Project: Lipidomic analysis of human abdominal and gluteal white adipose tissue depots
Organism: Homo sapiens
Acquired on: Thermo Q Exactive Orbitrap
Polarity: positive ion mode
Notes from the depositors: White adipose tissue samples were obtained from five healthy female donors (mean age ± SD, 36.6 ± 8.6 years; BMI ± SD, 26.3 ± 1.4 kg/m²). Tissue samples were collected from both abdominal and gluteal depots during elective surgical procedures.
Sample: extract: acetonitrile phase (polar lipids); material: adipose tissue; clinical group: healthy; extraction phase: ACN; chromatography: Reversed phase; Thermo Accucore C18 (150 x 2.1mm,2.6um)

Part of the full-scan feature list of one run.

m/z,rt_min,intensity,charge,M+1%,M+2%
310.1827,32.80,4.3e4,-,-,-
313.1638,32.80,3.0e4,-,-,-
578.8036,32.85,1.3e5,-,-,-
550.8527,32.85,1.3e5,-,-,-
646.7903,32.85,1.1e5,-,-,-
686.8271,32.85,9.0e4,-,-,-
714.7787,32.85,9.0e4,-,-,-
754.8142,32.85,7.1e4,-,-,-
850.7533,32.85,6.6e4,-,-,-
822.8010,32.85,5.7e4,-,-,-
890.7862,32.85,5.2e4,-,-,-
764.8353,32.85,5.1e4,-,-,-
664.8230,32.85,4.6e4,-,-,-
629.4017,32.85,4.3e4,-,-,-
410.9172,32.85,3.9e4,-,-,-
453.8621,32.85,3.8e4,-,-,-
466.8820,32.85,3.3e4,-,-,-
521.8500,32.85,3.2e4,-,-,-
251.1273,32.85,2.7e4,-,-,-
374.8402,32.89,2.3e5,-,-,-
442.8282,32.89,2.1e5,-,-,-
510.8160,32.89,1.7e5,-,-,-
414.8776,32.89,1.6e5,1,17,-
482.8653,32.89,1.3e5,-,-,-
254.1395,32.89,1.2e5,-,-,-
618.8401,32.89,9.3e4,-,-,-
628.8604,32.89,7.8e4,-,-,-
516.7728,32.89,5.3e4,-,-,-
770.7932,32.89,5.2e4,-,-,-
652.7482,32.89,4.7e4,-,-,-
624.7968,32.89,4.7e4,-,-,-
664.6211,32.89,4.4e4,-,-,-
692.7839,32.89,4.2e4,-,-,-
458.8023,32.89,3.7e4,-,-,-
682.2325,32.89,3.5e4,-,-,-
664.4211,32.89,3.2e4,-,-,-
682.4331,32.89,3.2e4,-,-,-
522.9010,32.89,2.9e4,-,-,-
571.5326,32.89,2.5e4,-,-,-
306.8526,32.94,3.4e5,-,-,-
346.8895,32.94,1.6e5,1,15,19
492.8859,32.94,1.4e5,-,-,-
566.8301,32.94,1.1e5,-,-,-
426.8026,32.94,8.7e4,-,-,-
420.8347,32.94,7.9e4,-,-,-
634.8183,32.94,7.6e4,-,-,-
448.7847,32.94,7.5e4,-,-,-
488.8222,32.94,7.0e4,-,-,-
556.8098,32.94,6.2e4,-,-,-
572.7867,32.94,6.0e4,-,-,-
702.8050,32.94,5.5e4,-,-,-
322.8267,32.94,4.6e4,-,-,-
647.0110,32.94,4.5e4,-,-,-
637.7386,32.94,4.5e4,-,-,-
673.6271,32.94,3.9e4,-,-,-
708.7618,32.94,3.8e4,-,-,-
593.5457,32.94,3.8e4,-,-,-
691.0375,32.94,3.5e4,-,-,-
691.2380,32.94,3.5e4,-,-,-
735.0638,32.94,3.5e4,-,-,-
637.5719,32.94,3.4e4,3,79,-
601.2180,32.94,3.2e4,-,-,-
390.8144,32.94,3.2e4,-,-,-
454.9136,32.94,3.1e4,-,-,-
386.9262,32.94,2.8e4,-,-,-
659.7522,32.94,2.7e4,-,-,-
284.8707,32.98,2.4e5,-,-,-
424.8982,32.98,2.0e5,-,-,-
278.9017,32.98,1.7e5,1,13,15
498.8425,32.98,1.4e5,-,-,-
404.8206,32.98,1.1e5,-,-,-
352.8460,32.98,1.1e5,-,-,-
382.8384,32.98,9.5e4,-,-,-
608.2212,32.98,5.1e4,-,-,-
640.7745,32.98,5.1e4,-,-,-
270.9719,32.98,4.8e4,-,-,-
630.2339,32.98,4.5e4,-,-,-
593.3790,32.98,4.1e4,3,85,-
680.8106,32.98,3.9e4,-,-,-
690.8342,32.98,3.8e4,-,-,-
586.3761,32.98,3.6e4,-,-,-
579.0379,32.98,3.5e4,-,-,-
748.7986,32.98,3.5e4,-,-,-
644.9096,32.98,3.4e4,3,67,-
638.2056,32.98,3.3e4,-,-,-
674.8544,32.98,3.3e4,-,-,-
735.2641,32.98,3.1e4,-,-,-
708.8482,32.98,3.0e4,-,-,-
494.7777,32.98,2.9e4,-,-,-
524.7726,32.98,2.8e4,-,-,-
615.8932,32.98,2.8e4,-,-,-
761.6800,32.98,2.8e4,-,-,-
317.8865,32.98,2.7e4,-,-,-
460.8703,32.98,2.7e4,-,-,-
608.0540,32.98,2.6e4,-,-,-
764.7757,32.98,2.6e4,-,-,-
300.8447,32.98,2.5e4,-,-,-
318.9386,32.98,2.4e4,-,-,-
562.7657,32.98,2.4e4,-,-,-
295.1531,32.98,2.0e4,-,-,-
